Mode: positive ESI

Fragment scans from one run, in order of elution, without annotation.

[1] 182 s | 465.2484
strong (>30%): 89.060 465.250
medium (5-30%): 133.085 145.086 177.112 454.258 462.239 462.744 463.241
weak (<5%): 139.083 161.099 178.113 221.139 258.155 283.175 371.223 415.257 454.758

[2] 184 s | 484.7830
strong (>30%): 89.059 133.085 177.111 476.271 476.772
medium (5-30%): 233.069 247.138 291.159 349.185 393.210 437.235 449.233 462.242 465.280 465.782 473.794 477.274 481.263

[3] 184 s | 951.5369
strong (>30%): 951.536
weak (<5%): 89.058 133.085 930.540 947.583 948.583

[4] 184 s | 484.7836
strong (>30%): 89.059 133.085 177.111 476.270 476.772
medium (5-30%): 87.045 145.085 189.115 207.056 291.160 349.184 437.234 462.236 465.277 465.782 481.261 482.273 483.256

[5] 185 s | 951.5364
strong (>30%): 951.536
weak (<5%): 89.056 125.059 133.086 181.053 249.118 355.192 525.204 564.787 851.317 947.578 948.399 948.592

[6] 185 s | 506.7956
strong (>30%): 89.058 133.086 177.114 181.049 487.292 498.284 498.788
medium (5-30%): 199.059 313.170 343.101 349.180 393.211 437.234 449.235 481.263 484.255 487.801 495.808

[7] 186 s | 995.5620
strong (>30%): 995.563
weak (<5%): 89.057 133.086 167.074 177.114 181.052 974.585 991.607 992.613

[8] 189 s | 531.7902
strong (>30%): 528.781 531.789
medium (5-30%): 89.058 133.086 177.112 305.134 349.181 393.206 437.238 481.262 520.298 520.797 525.289 528.281 529.283 529.782
weak (<5%): 521.294 530.271

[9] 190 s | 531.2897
strong (>30%): 531.288
medium (5-30%): 89.059 133.085 177.114 520.293 520.797 528.278 528.783 529.284
weak (<5%): 87.043 134.088 145.085 221.139 233.142 265.162 305.135 437.231 521.298

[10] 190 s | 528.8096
strong (>30%): 89.059 133.085 177.111 520.299
medium (5-30%): 101.061 145.088 155.100 221.138 233.138 258.162 269.153 283.171 305.136 393.210 437.233 509.310 520.798 525.277

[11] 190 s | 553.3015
strong (>30%): 550.291 553.301
medium (5-30%): 89.059 133.085 542.310 542.812 550.794 551.297
weak (<5%): 177.112 247.136 291.164 393.206 437.237 449.239 481.263 525.289 543.313 551.798

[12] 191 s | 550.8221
strong (>30%): 89.058 133.086 177.114 542.311 542.811
medium (5-30%): 87.043 233.071 247.136 349.182 393.212 437.237 481.262 531.320 531.825 537.286 539.832 540.333 543.307

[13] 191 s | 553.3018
strong (>30%): 553.301
medium (5-30%): 89.059 133.084 542.312 542.814 550.293 550.796 551.304
weak (<5%): 151.039 177.114 305.155 393.205 437.237 449.233 481.267 493.258 543.317 551.799

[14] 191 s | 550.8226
strong (>30%): 89.058 133.086 177.113 542.309 542.811
medium (5-30%): 214.130 291.156 349.182 393.220 405.208 437.238 481.262 525.288 531.319 531.818 539.831 543.312 549.251

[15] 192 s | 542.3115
strong (>30%): 89.059 133.085 177.113
medium (5-30%): 90.063 131.072 134.089 145.084 166.092 184.077 221.131 236.144 437.239 481.256 493.268 525.289 531.320 531.822 542.305

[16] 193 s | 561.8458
strong (>30%): 89.059 133.084 177.112
medium (5-30%): 90.062 134.090 221.137 236.146 247.133 258.159 393.210 437.239 449.242 481.262 525.292 553.332 553.833 554.331 561.845

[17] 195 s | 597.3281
strong (>30%): 594.318 597.328
medium (5-30%): 89.058 586.336 586.840 594.824 595.326
weak (<5%): 87.044 133.084 177.113 181.048 437.246 449.231 481.260 525.286 537.286 569.317 587.335

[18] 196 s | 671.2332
strong (>30%): 181.049
medium (5-30%): 182.053 199.058 311.131 325.091 343.103 343.170 344.105

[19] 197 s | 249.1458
strong (>30%): 249.147
medium (5-30%): 127.072 171.085
weak (<5%): 85.035 103.022 119.083 135.120 137.051 151.064 172.041 175.069 187.011 225.136 227.057 228.089 233.152 240.121 245.043

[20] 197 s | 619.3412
strong (>30%): 540.004 619.341
medium (5-30%): 245.937 289.946 290.928 331.953 351.959 393.968 413.974 455.985 475.993 477.990 558.018 608.349 608.851 616.331 616.845 617.352

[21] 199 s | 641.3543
strong (>30%): 641.354
medium (5-30%): 630.363 630.873 638.345 638.867 639.375
weak (<5%): 89.059 133.087 151.040 167.072 177.113 181.053 251.164 283.082 383.138 445.257 613.345 638.279

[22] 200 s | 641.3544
strong (>30%): 641.354
medium (5-30%): 133.085 151.039 167.069 383.136 417.155 630.363 630.865 638.353 638.858 639.359
weak (<5%): 89.058 177.113 181.052 184.074 313.087 387.158 569.305

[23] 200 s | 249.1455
strong (>30%): 249.148
weak (<5%): 121.049 121.100 125.097 133.064 143.107 145.116 149.060 159.078 162.043 185.088 189.125 191.068 193.079 193.120 205.172 208.147 216.051

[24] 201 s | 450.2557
strong (>30%): 115.040 133.051 137.096 155.108 201.095 211.063 229.074 247.087 248.088 278.142 287.151 383.168 401.183 433.255 447.227 447.902 448.236 450.254

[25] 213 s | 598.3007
strong (>30%): 184.072 598.297
medium (5-30%): 133.084 167.072 181.058 185.077 187.112 187.135 299.112 323.182 595.344 596.324
weak (<5%): 89.059 325.107 331.172 351.215 371.108 407.207

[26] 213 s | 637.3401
strong (>30%): 637.340
medium (5-30%): 635.372
weak (<5%): 89.060 157.084 181.048 184.080 214.117 215.131 309.131 317.098 327.217 349.204 363.212 385.181 467.227 633.394 635.205 635.316

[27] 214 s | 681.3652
strong (>30%): 681.366
medium (5-30%): 351.216 679.344
weak (<5%): 85.066 181.085 205.043 215.128 241.150 299.114 323.182 324.044 333.173 335.188 349.195 352.222 363.185 406.103 678.344

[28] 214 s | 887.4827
strong (>30%): 887.482
medium (5-30%): 393.232 885.449
weak (<5%): 184.073 191.063 211.092 231.112 245.090 277.135 312.095 391.214 467.252 469.212 585.187 759.263 841.482 883.532 884.528

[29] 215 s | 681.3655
strong (>30%): 681.365
medium (5-30%): 351.214 352.219
weak (<5%): 117.070 133.090 184.071 213.105 215.130 299.098 349.194 353.211 369.118 428.142 469.197 509.232 663.267 679.324 679.391

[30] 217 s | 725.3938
strong (>30%): 725.393
weak (<5%): 109.103 125.095 171.103 184.076 245.141 259.154 275.057 349.200 350.195 351.213 399.232 411.197 537.287 543.277 544.260 562.200 723.429

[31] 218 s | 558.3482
strong (>30%): 215.127 523.311 541.324 558.351
medium (5-30%): 133.085 134.089 177.114 216.131 259.157 303.184 335.192 347.199 391.235 524.315 542.328 555.236 556.302
weak (<5%): 479.286

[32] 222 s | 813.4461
strong (>30%): 813.446
weak (<5%): 133.083 184.072 191.071 215.128 216.129 255.089 259.154 341.110 365.208 423.283 429.179 553.327 792.470 809.496 810.391 810.503 811.452

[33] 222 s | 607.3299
strong (>30%): 607.329
weak (<5%): 181.048 184.069 205.079 208.139 279.199 347.187 349.165 351.220 377.192 379.215 399.232 431.196 475.248 587.302 605.237 605.300 605.373

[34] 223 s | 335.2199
strong (>30%): 335.218
medium (5-30%): 277.181 333.205
weak (<5%): 133.028 137.058 141.092 151.117 153.092 155.105 167.073 181.051 220.104 234.129 235.167 275.164 278.181 287.132 317.206

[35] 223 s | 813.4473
strong (>30%): 813.445
weak (<5%): 215.127 262.118 359.149 367.175 391.217 393.241 413.217 419.238 425.217 443.158 487.184 517.171 625.338 792.459 809.491 810.495 811.422

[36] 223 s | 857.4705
strong (>30%): 857.473
weak (<5%): 215.137 223.067 259.155 262.123 281.071 325.144 421.266 425.253 435.226 443.165 465.261 539.315 669.371 836.506 853.437 853.527 854.524

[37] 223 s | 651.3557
strong (>30%): 651.356
medium (5-30%): 184.072
weak (<5%): 207.139 335.216 337.205 339.119 351.236 365.188 367.203 395.200 423.238 453.236 491.302 633.221 648.324 648.383 649.290 649.347

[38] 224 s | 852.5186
strong (>30%): 133.085 215.126 852.521
medium (5-30%): 89.059 99.041 171.099 175.098 189.111 191.073 259.154 290.167 451.261 547.263 669.374 835.492 836.494 849.423 850.497

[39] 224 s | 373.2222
strong (>30%): 199.135 373.224
medium (5-30%): 83.085 111.078 139.076 141.092 155.068 157.090 167.071 169.084 183.138 201.102 217.144 227.123 245.134 335.251 337.211 341.010

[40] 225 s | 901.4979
strong (>30%): 901.499
weak (<5%): 133.082 137.061 167.068 201.071 215.125 216.128 298.166 413.214 491.260 515.246 563.365 622.034 713.384 881.526 897.542 898.540 899.560

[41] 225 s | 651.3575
strong (>30%): 651.358
medium (5-30%): 184.074 649.355
weak (<5%): 82.079 97.062 233.074 335.180 339.147 350.192 351.187 351.218 355.159 357.166 391.224 409.221 437.215 648.381 648.880

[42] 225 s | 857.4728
strong (>30%): 857.474
weak (<5%): 125.061 167.070 181.054 215.126 227.066 259.147 415.212 435.169 435.266 563.198 670.372 836.488 853.478 853.545 854.462 854.522 855.483

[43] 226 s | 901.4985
strong (>30%): 901.498
weak (<5%): 167.069 177.116 215.129 216.131 259.153 299.095 380.216 422.230 437.289 463.273 713.393 714.409 880.525 897.551 898.542 899.489

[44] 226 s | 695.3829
strong (>30%): 695.383
weak (<5%): 123.047 155.066 173.115 181.056 184.071 200.064 249.120 259.158 267.127 321.131 349.202 351.214 367.166 367.211 406.725 692.355 693.392

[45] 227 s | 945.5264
strong (>30%): 945.526
medium (5-30%): 941.569
weak (<5%): 89.059 133.085 177.112 215.129 216.127 423.139 443.202 507.249 758.441 924.549 941.345 942.440 942.509 942.584 943.462 943.556

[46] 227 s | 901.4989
strong (>30%): 901.497
medium (5-30%): 897.549
weak (<5%): 180.078 182.059 189.094 215.126 216.131 367.195 425.215 425.254 467.266 477.276 491.267 493.283 519.300 897.422 898.541 899.493

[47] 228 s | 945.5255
strong (>30%): 945.525
weak (<5%): 133.087 176.048 215.130 227.057 243.119 321.108 387.255 435.237 467.275 480.211 515.261 757.424 758.399 924.575 941.574 942.591 943.556

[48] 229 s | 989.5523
strong (>30%): 989.551
medium (5-30%): 985.598
weak (<5%): 89.059 133.085 167.070 181.049 215.128 216.131 233.081 259.158 304.180 407.158 583.223 801.445 986.539 986.607 987.535 987.599

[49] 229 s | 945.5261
strong (>30%): 945.523
medium (5-30%): 941.576
weak (<5%): 167.069 175.073 215.126 216.134 253.071 295.084 355.106 435.272 491.176 499.218 537.338 557.253 924.554 941.481 943.461 943.527

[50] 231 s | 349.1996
strong (>30%): 349.198
medium (5-30%): 347.184
weak (<5%): 99.044 113.099 141.096 149.063 167.103 193.127 203.111 209.115 211.135 233.114 251.128 263.081 284.057 293.174 333.204 347.232

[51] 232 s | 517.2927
strong (>30%): 215.131 508.285 508.788
medium (5-30%): 89.059 125.095 133.087 171.103 187.085 199.132 216.129 245.141 303.178 323.175 420.236 443.318 497.288 514.280 515.271

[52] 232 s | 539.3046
strong (>30%): 215.129 537.342
medium (5-30%): 89.059 101.055 133.082 143.107 145.087 171.102 177.111 189.110 199.132 216.135 259.156 530.298 530.799 536.298 536.332 539.297

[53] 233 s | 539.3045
strong (>30%): 215.128 537.342
medium (5-30%): 125.096 133.090 143.105 177.112 181.049 199.132 216.130 217.134 404.253 420.242 508.297 519.312 530.298 530.801 536.328 537.244

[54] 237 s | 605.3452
strong (>30%): 89.058 133.084 215.127 596.338
medium (5-30%): 177.112 205.085 216.135 217.104 259.154 291.161 443.196 508.293 569.296 585.852 601.813 602.309 603.315 603.349

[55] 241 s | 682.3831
strong (>30%): 215.126 353.228 679.387 680.383 682.375
medium (5-30%): 89.059 133.085 171.104 216.131 255.093 319.153 351.226 369.197 375.231 397.243 523.319 679.861 679.905

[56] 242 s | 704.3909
strong (>30%): 215.127 704.393
medium (5-30%): 121.077 125.098 221.145 229.136 277.102 349.236 353.224 375.230 407.199 407.243 431.253 457.751 695.424 701.364 702.369 702.434

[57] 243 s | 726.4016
strong (>30%): 184.075 199.138 215.128 723.402 723.918 724.409 726.402
medium (5-30%): 131.071 167.066 177.113 211.066 216.129 347.209 351.211 385.174 433.233 437.190 724.346

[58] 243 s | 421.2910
strong (>30%): 419.241 421.287
medium (5-30%): 109.066 133.087 137.093 145.104 205.082 277.218 383.220 403.208
weak (<5%): 125.093 162.104 163.108 165.095 187.110 267.159 283.161 357.248

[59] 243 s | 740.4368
strong (>30%): 184.073 740.436
medium (5-30%): 125.000 185.077 722.428 737.366 737.419 738.417
weak (<5%): 143.106 215.131 315.133 335.213 391.188 415.251 433.259 723.433 728.411 728.918

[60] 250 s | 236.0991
strong (>30%): 236.097
medium (5-30%): 81.069 97.101 99.046 125.095 136.004 151.049 153.024 153.043 166.053 171.035 177.125 187.029 190.107 205.081 209.050 227.060 227.114

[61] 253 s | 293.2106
strong (>30%): 293.208
medium (5-30%): 99.048 99.079 107.086 123.038 127.111 133.101 149.104 151.110 152.116 159.114 189.165 191.144 214.090 249.151 275.196 277.218 283.140

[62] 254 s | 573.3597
strong (>30%): 573.362
medium (5-30%): 133.088 571.313
weak (<5%): 89.058 123.090 141.088 155.103 164.111 173.098 221.141 227.126 235.138 245.136 351.216 462.260 519.337 537.335 570.296

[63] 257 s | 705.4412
strong (>30%): 705.441
medium (5-30%): 703.384 703.431
weak (<5%): 111.078 183.115 184.070 215.129 225.105 280.142 353.228 367.211 387.203 398.241 435.276 466.231 544.823 642.394 702.388

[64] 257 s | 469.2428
strong (>30%): 467.229 467.257 469.242
medium (5-30%): 99.045 125.095 143.105 151.110 165.087 171.101 189.119 227.129 243.123 283.162 419.276 433.302 435.269 453.280 455.270

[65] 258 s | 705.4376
strong (>30%): 705.438
medium (5-30%): 184.074 702.394 703.409
weak (<5%): 97.098 99.044 133.090 141.088 189.054 199.072 215.131 349.201 369.198 393.218 496.273 605.367 688.448 703.877

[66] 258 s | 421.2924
strong (>30%): 419.239 419.277 421.290
medium (5-30%): 93.070 159.110 226.120 235.172 269.151 361.243 401.262 403.282 419.171
weak (<5%): 145.090 199.131 235.131 239.162 261.148 298.152

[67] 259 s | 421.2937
strong (>30%): 419.240 419.273 421.290
medium (5-30%): 361.235 403.284
weak (<5%): 121.100 123.082 131.087 133.088 133.100 135.078 147.080 231.132 235.136 247.149 333.242 402.170 418.269

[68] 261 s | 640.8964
strong (>30%): 133.085 135.115 153.091 155.105 199.132 227.125 233.067 239.166 339.257 351.180 564.326 565.334 614.381 614.881 637.392 638.384 639.315 639.370

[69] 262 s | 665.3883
strong (>30%): 662.381 665.392
medium (5-30%): 133.087 199.133 239.161 240.167 251.079 321.244 322.259 339.250 415.247 498.291 549.324 586.340 636.385 636.891 662.885 663.397

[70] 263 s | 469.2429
strong (>30%): 469.242
medium (5-30%): 123.042 123.079 169.122 225.114 227.125 267.158 451.228 467.257
weak (<5%): 107.088 109.063 133.086 151.108 177.085 189.121 201.126 331.178 431.291

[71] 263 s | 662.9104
strong (>30%): 133.085 177.120 199.131 239.160 277.221 335.210 566.825 659.376 661.322 661.397
medium (5-30%): 215.129 227.133 525.283 575.345 643.348 653.375 660.357 660.396

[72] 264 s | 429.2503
strong (>30%): 295.222 395.247 429.249
medium (5-30%): 125.096 149.098 153.093 165.056 209.153 217.071 227.119 271.154 275.197 377.274 393.264 395.270 411.236 413.247 422.730

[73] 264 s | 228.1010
strong (>30%): 99.043 101.056 109.102 111.072 125.092 133.102 149.012 161.070 163.059 166.085 171.034 173.111 173.126 202.106 205.097 209.152 210.166 228.097

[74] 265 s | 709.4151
strong (>30%): 706.408 707.406 709.419
medium (5-30%): 89.056 109.100 163.109 177.122 199.131 215.127 217.105 455.202 457.195 610.365 630.369 671.418 688.440 706.907 707.338
